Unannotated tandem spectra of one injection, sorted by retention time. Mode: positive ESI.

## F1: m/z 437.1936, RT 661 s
m/z,I(rel) %
437.1914,100

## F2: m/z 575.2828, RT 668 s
m/z,I(rel) %
195.0550,8
575.2878,100

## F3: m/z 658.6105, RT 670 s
m/z,I(rel) %
429.3359,29
467.2069,2
620.4974,6
623.4601,2
658.6060,100

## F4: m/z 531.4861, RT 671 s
m/z,I(rel) %
467.1993,3
467.2368,4
531.4863,100

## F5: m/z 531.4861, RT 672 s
m/z,I(rel) %
142.9364,100
275.1989,11
320.2281,5
428.3111,13

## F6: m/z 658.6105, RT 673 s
m/z,I(rel) %
479.3119,18
536.4271,12
563.4193,12
658.6063,100

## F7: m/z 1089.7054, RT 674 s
m/z,I(rel) %
468.2138,1
956.8463,2
1048.8181,3
1089.7051,100

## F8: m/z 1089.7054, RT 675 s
m/z,I(rel) %
467.2012,13
1051.7582,4
1089.7029,100

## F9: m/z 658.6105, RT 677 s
m/z,I(rel) %
164.9219,5
645.9700,7
658.6083,100

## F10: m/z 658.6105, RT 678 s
m/z,I(rel) %
593.1487,5
658.6105,100

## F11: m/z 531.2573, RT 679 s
m/z,I(rel) %
177.1134,3
190.9135,13
531.2556,100

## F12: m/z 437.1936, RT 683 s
m/z,I(rel) %
184.0762,10
437.1942,100

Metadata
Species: Tunicata
Acquired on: 6545 Q-TOF LC/MS
Preparation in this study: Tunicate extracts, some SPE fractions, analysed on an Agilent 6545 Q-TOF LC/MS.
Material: tunicate
Method: Agilent 6545 Q-TOF LC/MS
Title: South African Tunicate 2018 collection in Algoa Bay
